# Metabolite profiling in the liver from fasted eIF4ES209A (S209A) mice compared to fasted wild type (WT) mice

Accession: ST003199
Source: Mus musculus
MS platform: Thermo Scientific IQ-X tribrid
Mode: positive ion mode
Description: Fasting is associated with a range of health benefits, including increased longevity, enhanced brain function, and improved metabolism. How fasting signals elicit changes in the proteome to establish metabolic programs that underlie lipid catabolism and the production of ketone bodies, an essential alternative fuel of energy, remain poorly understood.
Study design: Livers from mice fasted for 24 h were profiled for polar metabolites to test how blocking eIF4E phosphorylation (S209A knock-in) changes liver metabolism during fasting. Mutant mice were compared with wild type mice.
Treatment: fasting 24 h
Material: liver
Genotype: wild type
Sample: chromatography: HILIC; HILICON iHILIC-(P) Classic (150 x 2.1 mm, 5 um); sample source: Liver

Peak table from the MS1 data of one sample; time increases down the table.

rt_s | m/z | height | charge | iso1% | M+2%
414 | 123.964 | 6.4e4 | - | - | -
414 | 356.148 | 6.3e4 | - | - | -
414 | 348.166 | 6.3e4 | - | - | -
414 | 104.066 | 6.2e4 | - | - | -
414 | 163.080 | 5.0e4 | - | - | -
414 | 91.052 | 4.8e4 | - | - | -
414 | 866.637 | 4.2e4 | - | - | -
414 | 142.086 | 4.0e4 | - | - | -
414 | 355.163 | 3.9e4 | - | - | -
415 | 203.139 | 4.4e5 | 1 | 10 | -
415 | 284.134 | 3.5e5 | 1 | 11 | -
415 | 130.123 | 2.2e5 | - | - | -
415 | 297.112 | 1.9e5 | - | - | -
415 | 218.103 | 1.9e5 | - | - | -
415 | 200.092 | 1.7e5 | - | - | -
415 | 88.076 | 1.6e5 | - | - | -
415 | 362.102 | 1.2e5 | - | - | -
415 | 180.077 | 1.2e5 | - | - | -
415 | 133.032 | 1.1e5 | - | - | -
415 | 90.052 | 7.2e4 | - | - | -
415 | 294.137 | 5.9e4 | - | - | -
415 | 341.140 | 4.9e4 | - | - | -
417 | 136.062 | 5.1e5 | - | - | -
417 | 104.073 | 3.2e5 | - | - | -
417 | 104.074 | 1.6e5 | - | - | -
417 | 215.070 | 1.3e5 | - | - | -
417 | 340.108 | 1.0e5 | - | - | -
417 | 370.198 | 6.8e4 | - | - | -
417 | 447.051 | 5.2e4 | - | - | -
417 | 578.207 | 4.8e4 | - | - | -
417 | 704.148 | 3.8e4 | - | - | -
418 | 86.060 | 3.5e5 | - | - | -
418 | 176.128 | 3.3e5 | - | - | -
418 | 176.092 | 1.3e5 | - | - | -
418 | 555.131 | 7.8e4 | - | - | -
418 | 96.281 | 6.6e4 | - | - | -
418 | 337.108 | 6.1e4 | - | - | -
418 | 96.283 | 5.3e4 | - | - | -
418 | 250.075 | 4.9e4 | - | - | -
418 | 229.085 | 4.6e4 | - | - | -
418 | 356.103 | 4.3e4 | - | - | -
420 | 126.013 | 1.3e5 | - | - | -
420 | 246.097 | 1.1e5 | - | - | -
420 | 523.048 | 9.3e4 | - | - | -
420 | 760.174 | 6.9e4 | - | - | -
420 | 238.094 | 6.8e4 | - | - | -
420 | 630.620 | 6.5e4 | - | - | -
420 | 479.115 | 5.5e4 | - | - | -
420 | 680.146 | 4.7e4 | - | - | -
420 | 174.113 | 3.9e4 | - | - | -
421 | 171.077 | 1.4e5 | - | - | -
421 | 251.056 | 6.8e4 | - | - | -
421 | 125.651 | 5.6e4 | - | - | -
421 | 818.142 | 5.2e4 | - | - | -
421 | 126.395 | 5.2e4 | - | - | -
421 | 190.071 | 5.0e4 | - | - | -
421 | 805.160 | 5.0e4 | - | - | -
423 | 269.117 | 5.2e5 | 1 | 11 | -
423 | 233.113 | 4.1e5 | 1 | 12 | -
423 | 378.048 | 2.9e5 | - | - | -
423 | 768.122 | 2.8e5 | 2 | 53 | -
423 | 245.080 | 2.6e5 | - | - | -
423 | 495.110 | 2.2e5 | - | - | -
423 | 251.021 | 2.1e5 | - | - | -
423 | 822.116 | 1.8e5 | 2 | 55 | -
423 | 884.624 | 1.8e5 | 1 | 75 | -
423 | 388.174 | 1.7e5 | - | - | -
423 | 342.132 | 1.4e5 | - | - | -
423 | 620.125 | 1.2e5 | - | - | -
423 | 745.139 | 9.5e4 | - | - | -
423 | 156.084 | 8.3e4 | - | - | -
423 | 450.257 | 8.0e4 | - | - | -
423 | 748.117 | 7.2e4 | - | - | -
423 | 870.154 | 7.0e4 | - | - | -
423 | 893.137 | 6.6e4 | - | - | -
423 | 955.645 | 5.8e4 | - | - | -
423 | 760.110 | 5.6e4 | - | - | -
423 | 873.132 | 4.8e4 | - | - | -
423 | 121.062 | 4.1e4 | - | - | -
424 | 813.603 | 3.5e5 | 1 | 77 | 27
424 | 148.097 | 1.7e5 | - | - | -
424 | 814.104 | 1.7e5 | 2 | 159 | -
424 | 759.609 | 1.5e5 | 1 | 56 | 32
424 | 949.137 | 1.5e5 | 1 | 34 | -
424 | 824.122 | 1.3e5 | - | - | -
424 | 876.611 | 1.2e5 | 1 | 70 | -
424 | 690.088 | 1.1e5 | 2 | 93 | -
424 | 505.059 | 9.2e4 | - | - | -
424 | 830.630 | 9.1e4 | 1 | 50 | -
424 | 915.208 | 8.5e4 | - | - | -
424 | 415.150 | 4.9e4 | - | - | -
424 | 130.022 | 4.7e4 | - | - | -
424 | 83.454 | 4.3e4 | - | - | -
426 | 688.589 | 4.6e5 | 1 | 68 | 22
426 | 697.102 | 3.4e5 | 1 | 64 | 60
426 | 665.179 | 2.8e5 | 1 | 32 | 24
426 | 215.103 | 1.8e5 | - | - | -
426 | 689.090 | 1.5e5 | - | - | -
426 | 790.193 | 1.5e5 | 1 | 28 | -
426 | 947.131 | 9.9e4 | 2 | 73 | -
426 | 72.534 | 9.7e4 | - | - | -
426 | 72.533 | 9.2e4 | - | - | -
426 | 698.601 | 8.2e4 | - | - | -
426 | 751.598 | 6.1e4 | - | - | -
426 | 294.118 | 5.7e4 | - | - | -
426 | 939.119 | 5.6e4 | 2 | 143 | -
426 | 393.079 | 4.9e4 | - | - | -
426 | 255.028 | 4.9e4 | - | - | -
427 | 126.016 | 5.4e5 | - | - | -
427 | 227.103 | 2.5e5 | - | - | -
427 | 126.031 | 2.3e5 | - | - | -
427 | 518.093 | 1.9e5 | - | - | -
427 | 630.075 | 1.2e5 | - | - | -
427 | 938.618 | 1.2e5 | 1 | 68 | -
427 | 773.077 | 1.1e5 | - | - | -
427 | 697.603 | 1.1e5 | - | - | -
427 | 254.036 | 9.4e4 | - | - | -
427 | 885.125 | 7.9e4 | 2 | 167 | -
427 | 239.150 | 7.0e4 | - | - | -
427 | 170.081 | 6.8e4 | - | - | -
427 | 265.086 | 6.6e4 | - | - | -
427 | 752.596 | 6.2e4 | - | - | -
427 | 163.978 | 4.7e4 | - | - | -
427 | 216.087 | 4.6e4 | - | - | -
429 | 210.089 | 3.8e5 | - | - | -
429 | 148.004 | 2.7e5 | - | - | -
429 | 277.140 | 1.9e5 | - | - | -
429 | 252.034 | 1.2e5 | - | - | -
429 | 380.113 | 1.0e5 | - | - | -
429 | 199.127 | 1.0e5 | - | - | -
429 | 76.538 | 7.7e4 | - | - | -
429 | 76.539 | 7.4e4 | - | - | -
429 | 284.126 | 5.2e4 | - | - | -
429 | 228.087 | 4.4e4 | - | - | -
429 | 587.140 | 4.4e4 | - | - | -
429 | 139.110 | 4.3e4 | - | - | -
430 | 241.130 | 5.4e5 | 1 | 10 | -
430 | 127.019 | 2.9e5 | - | - | -
430 | 361.209 | 2.0e5 | - | - | -
430 | 158.154 | 1.5e5 | - | - | -
430 | 398.034 | 1.1e5 | - | - | -
430 | 103.956 | 1.1e5 | - | - | -
430 | 142.086 | 8.3e4 | - | - | -
430 | 340.199 | 7.1e4 | - | - | -
430 | 200.103 | 4.9e4 | - | - | -
430 | 177.069 | 4.4e4 | - | - | -
431 | 320.092 | 3.7e5 | 1 | 11 | -
431 | 252.144 | 3.5e5 | - | - | -
431 | 266.124 | 3.4e5 | 1 | 12 | -
431 | 233.915 | 3.2e5 | - | - | -
431 | 260.161 | 2.6e5 | - | - | -
431 | 235.913 | 2.4e5 | - | - | -
431 | 663.120 | 2.3e5 | 1 | 19 | -
431 | 121.966 | 1.6e5 | - | - | -
431 | 146.118 | 1.6e5 | - | - | -
431 | 788.134 | 1.3e5 | - | - | -
431 | 173.092 | 1.0e5 | - | - | -
431 | 174.076 | 6.2e4 | - | - | -
431 | 237.911 | 5.2e4 | - | - | -
431 | 913.148 | 5.0e4 | - | - | -
431 | 402.145 | 4.4e4 | - | - | -
433 | 413.090 | 3.4e5 | - | - | -
433 | 146.081 | 1.9e5 | - | - | -
433 | 175.072 | 1.8e5 | - | - | -
433 | 214.119 | 1.7e5 | - | - | -
433 | 538.105 | 1.4e5 | - | - | -
433 | 189.124 | 1.3e5 | - | - | -
433 | 221.092 | 6.5e4 | - | - | -
433 | 198.043 | 6.0e4 | - | - | -
433 | 351.159 | 5.2e4 | - | - | -
433 | 208.073 | 5.0e4 | - | - | -
434 | 231.069 | 3.4e5 | - | - | -
434 | 308.092 | 3.4e5 | 1 | 20 | -
434 | 226.181 | 2.6e5 | - | - | -
434 | 222.098 | 1.6e5 | - | - | -
434 | 274.188 | 1.5e5 | - | - | -
434 | 77.282 | 1.2e5 | - | - | -
434 | 225.087 | 1.1e5 | - | - | -
434 | 85.028 | 9.6e4 | - | - | -
434 | 77.283 | 8.9e4 | - | - | -
434 | 204.087 | 8.8e4 | - | - | -
434 | 677.174 | 7.7e4 | 2 | 99 | -
434 | 145.050 | 6.4e4 | - | - | -
434 | 206.103 | 5.9e4 | - | - | -
434 | 87.545 | 5.9e4 | - | - | -
434 | 246.182 | 5.6e4 | - | - | -
434 | 127.039 | 5.5e4 | - | - | -
434 | 189.114 | 5.4e4 | - | - | -
434 | 198.097 | 5.1e4 | - | - | -
434 | 252.054 | 4.7e4 | - | - | -
434 | 96.044 | 4.1e4 | - | - | -
434 | 274.092 | 4.0e4 | - | - | -
434 | 261.109 | 3.8e4 | - | - | -
436 | 247.129 | 4.6e5 | - | - | -
436 | 114.055 | 1.5e5 | - | - | -
436 | 307.114 | 1.3e5 | - | - | -
436 | 233.084 | 1.2e5 | - | - | -
436 | 234.077 | 1.1e5 | - | - | -
436 | 234.053 | 9.8e4 | - | - | -
436 | 348.141 | 9.2e4 | - | - | -
436 | 328.152 | 8.9e4 | - | - | -
436 | 288.193 | 4.1e4 | - | - | -
436 | 186.076 | 3.9e4 | - | - | -
437 | 298.097 | 3.9e5 | - | - | -
437 | 203.103 | 3.2e5 | - | - | -
437 | 812.608 | 1.6e5 | - | - | -
437 | 97.029 | 1.2e5 | - | - | -
437 | 172.116 | 1.2e5 | - | - | -
439 | 95.060 | 5.5e5 | - | - | -
439 | 355.111 | 5.4e5 | - | - | -
439 | 228.098 | 4.5e5 | - | - | -
439 | 314.137 | 4.4e5 | - | - | -
439 | 127.033 | 3.9e5 | - | - | -
439 | 401.215 | 3.7e5 | - | - | -
439 | 810.133 | 3.4e5 | 1 | 21 | -
439 | 130.050 | 3.4e5 | - | - | -
439 | 112.087 | 3.0e5 | - | - | -
439 | 338.183 | 2.7e5 | - | - | -
439 | 380.156 | 2.6e5 | - | - | -
439 | 157.074 | 2.5e5 | - | - | -
439 | 374.158 | 2.5e5 | - | - | -
439 | 248.170 | 2.4e5 | - | - | -
439 | 208.170 | 2.1e5 | - | - | -
439 | 246.091 | 2.1e5 | - | - | -
439 | 318.130 | 2.0e5 | - | - | -
439 | 970.480 | 2.0e5 | - | - | -
439 | 677.340 | 2.0e5 | - | - | -
439 | 665.501 | 1.8e5 | - | - | -
439 | 812.407 | 1.6e5 | - | - | -
439 | 125.071 | 1.5e5 | - | - | -
439 | 968.476 | 1.5e5 | - | - | -
439 | 227.114 | 1.4e5 | - | - | -
439 | 154.134 | 1.4e5 | - | - | -
439 | 970.253 | 1.3e5 | - | - | -
439 | 111.075 | 1.1e5 | - | - | -
439 | 243.092 | 1.1e5 | - | - | -
439 | 521.106 | 1.1e5 | - | - | -
439 | 677.509 | 1.0e5 | - | - | -
439 | 111.092 | 1.0e5 | - | - | -
440 | 132.069 | 4.4e5 | - | - | -
440 | 268.052 | 2.6e5 | - | - | -
440 | 245.083 | 2.4e5 | - | - | -
440 | 292.018 | 1.5e5 | - | - | -
440 | 261.057 | 1.2e5 | - | - | -
440 | 798.400 | 1.1e5 | - | - | -
440 | 185.627 | 1.1e5 | - | - | -
440 | 271.167 | 1.1e5 | - | - | -
440 | 91.052 | 1.0e5 | - | - | -
440 | 115.050 | 1.0e5 | - | - | -
440 | 787.888 | 7.6e4 | - | - | -
440 | 157.097 | 7.5e4 | - | - | -
440 | 798.201 | 6.0e4 | - | - | -
442 | 296.066 | 1.1e5 | - | - | -
442 | 125.000 | 7.0e4 | - | - | -
445 | 343.165 | 4.1e5 | - | - | -
445 | 176.128 | 1.7e5 | - | - | -
445 | 132.477 | 9.9e4 | - | - | -
445 | 259.204 | 8.3e4 | - | - | -
445 | 970.365 | 7.3e4 | - | - | -
445 | 257.024 | 7.0e4 | - | - | -
446 | 114.066 | 5.4e5 | - | - | -
446 | 545.178 | 1.5e5 | - | - | -
446 | 929.663 | 1.3e5 | - | - | -
446 | 469.198 | 1.2e5 | - | - | -
446 | 369.062 | 7.9e4 | - | - | -
446 | 284.107 | 6.4e4 | - | - | -
448 | 132.085 | 3.7e5 | - | - | -
448 | 367.067 | 2.4e5 | - | - | -
448 | 220.082 | 1.7e5 | - | - | -
448 | 775.221 | 9.5e4 | - | - | -
448 | 419.145 | 8.3e4 | - | - | -
448 | 226.084 | 7.9e4 | - | - | -
448 | 183.043 | 5.9e4 | - | - | -
448 | 174.088 | 4.6e4 | - | - | -
448 | 141.048 | 4.6e4 | - | - | -
448 | 875.130 | 4.3e4 | - | - | -
449 | 929.863 | 1.7e5 | - | - | -
449 | 337.100 | 1.5e5 | - | - | -
449 | 443.145 | 1.0e5 | - | - | -
449 | 253.023 | 5.3e4 | - | - | -
451 | 108.056 | 5.6e5 | 1 | 6 | -
451 | 310.057 | 3.3e5 | - | - | -
451 | 106.086 | 3.1e5 | - | - | -
451 | 953.200 | 3.0e5 | - | - | -
451 | 684.163 | 2.9e5 | - | - | -
451 | 83.060 | 2.4e5 | - | - | -
451 | 246.097 | 1.4e5 | - | - | -
451 | 156.084 | 1.1e5 | - | - | -
451 | 156.069 | 1.1e5 | - | - | -
451 | 774.720 | 1.0e5 | 3 | 106 | -
451 | 929.462 | 1.0e5 | - | - | -
451 | 156.082 | 1.0e5 | - | - | -
451 | 200.068 | 8.6e4 | - | - | -
451 | 413.090 | 8.5e4 | - | - | -
451 | 700.158 | 7.3e4 | - | - | -
451 | 126.025 | 6.8e4 | - | - | -
451 | 74.014 | 6.2e4 | - | - | -
451 | 239.140 | 5.6e4 | - | - | -
451 | 153.033 | 5.5e4 | - | - | -
451 | 164.092 | 4.7e4 | - | - | -
451 | 74.016 | 4.6e4 | - | - | -
451 | 272.069 | 4.5e4 | - | - | -
451 | 127.022 | 4.3e4 | - | - | -
451 | 112.051 | 4.1e4 | - | - | -
451 | 234.044 | 3.8e4 | - | - | -
452 | 210.089 | 4.0e5 | - | - | -
452 | 862.210 | 3.8e5 | 1 | 34 | -
452 | 252.054 | 2.9e5 | - | - | -
452 | 202.071 | 1.6e5 | - | - | -
452 | 190.119 | 1.5e5 | - | - | -
452 | 72.018 | 1.5e5 | - | - | -
452 | 72.019 | 1.4e5 | - | - | -
452 | 158.081 | 1.3e5 | - | - | -
452 | 132.066 | 1.2e5 | - | - | -
452 | 378.117 | 1.1e5 | - | - | -
452 | 774.887 | 8.3e4 | - | - | -
452 | 159.077 | 6.2e4 | - | - | -
452 | 246.109 | 5.9e4 | - | - | -
452 | 557.133 | 5.8e4 | - | - | -
452 | 199.144 | 5.7e4 | - | - | -
452 | 284.080 | 5.1e4 | - | - | -
454 | 559.159 | 5.5e5 | 1 | 18 | -
454 | 217.130 | 2.7e5 | - | - | -
454 | 88.039 | 1.5e5 | - | - | -
454 | 275.124 | 1.3e5 | - | - | -
454 | 117.066 | 1.1e5 | - | - | -
454 | 920.455 | 8.3e4 | - | - | -
454 | 760.153 | 7.0e4 | - | - | -
454 | 435.129 | 6.2e4 | - | - | -
454 | 929.260 | 5.8e4 | - | - | -
455 | 721.212 | 1.3e5 | - | - | -
455 | 137.065 | 1.1e5 | - | - | -
455 | 930.063 | 1.0e5 | - | - | -
455 | 930.266 | 9.5e4 | - | - | -
455 | 617.128 | 7.2e4 | - | - | -
455 | 262.129 | 7.0e4 | - | - | -
456 | 87.017 | 2.7e5 | - | - | -
456 | 77.237 | 7.9e4 | - | - | -
456 | 717.115 | 6.7e4 | - | - | -
458 | 177.124 | 3.3e5 | - | - | -
458 | 87.019 | 2.4e5 | - | - | -
458 | 942.221 | 1.8e5 | - | - | -
458 | 340.161 | 1.2e5 | - | - | -
458 | 146.609 | 9.5e4 | - | - | -
458 | 147.546 | 8.3e4 | - | - | -
458 | 304.114 | 6.8e4 | - | - | -
458 | 295.114 | 6.6e4 | - | - | -
458 | 349.784 | 4.3e4 | - | - | -
459 | 131.047 | 2.6e5 | - | - | -
459 | 370.053 | 1.8e5 | - | - | -
459 | 326.109 | 1.7e5 | - | - | -
459 | 358.165 | 1.4e5 | - | - | -
459 | 319.150 | 1.3e5 | - | - | -
459 | 305.048 | 9.0e4 | - | - | -
459 | 702.132 | 8.9e4 | - | - | -
459 | 130.441 | 4.0e4 | - | - | -
461 | 345.079 | 4.8e5 | 1 | 10 | -
461 | 102.055 | 4.7e5 | - | - | -
461 | 233.059 | 2.5e5 | - | - | -
461 | 77.023 | 2.5e5 | - | - | -
461 | 87.055 | 1.4e5 | - | - | -
461 | 290.087 | 1.0e5 | - | - | -
461 | 962.238 | 8.7e4 | - | - | -
462 | 330.073 | 4.6e5 | 1 | 10 | -
462 | 77.022 | 3.0e5 | - | - | -
462 | 367.151 | 2.0e5 | - | - | -
462 | 162.022 | 1.8e5 | - | - | -
462 | 177.033 | 9.7e4 | - | - | -
462 | 346.048 | 8.2e4 | - | - | -
464 | 360.142 | 1.7e5 | - | - | -
464 | 216.073 | 1.4e5 | - | - | -
464 | 306.076 | 9.4e4 | - | - | -
464 | 245.059 | 5.3e4 | - | - | -
465 | 308.108 | 3.2e5 | - | - | -
465 | 573.140 | 1.9e5 | - | - | -
465 | 519.179 | 1.8e5 | - | - | -
465 | 290.124 | 1.2e5 | - | - | -
465 | 196.074 | 1.0e5 | - | - | -
465 | 610.831 | 8.6e4 | 2 | 61 | -
465 | 186.087 | 8.5e4 | - | - | -
465 | 450.257 | 7.9e4 | - | - | -
465 | 942.105 | 5.6e4 | - | - | -
465 | 247.048 | 5.5e4 | - | - | -
465 | 155.155 | 4.4e4 | - | - | -
465 | 260.114 | 4.2e4 | - | - | -
465 | 157.061 | 3.8e4 | - | - | -
467 | 349.118 | 3.6e5 | - | - | -
467 | 236.095 | 3.6e5 | - | - | -
467 | 542.069 | 3.3e5 | 1 | 28 | -
467 | 149.058 | 3.2e5 | 1 | 11 | -
467 | 337.080 | 3.2e5 | - | - | -
467 | 175.108 | 3.0e5 | - | - | -
467 | 172.061 | 2.9e5 | - | - | -
467 | 332.562 | 2.8e5 | 2 | 37 | -
467 | 929.165 | 2.8e5 | - | - | -
467 | 686.098 | 2.2e5 | 1 | 36 | -
467 | 134.081 | 2.2e5 | - | - | -
467 | 234.088 | 2.1e5 | - | - | -
467 | 166.028 | 2.0e5 | - | - | -
467 | 413.109 | 1.8e5 | - | - | -
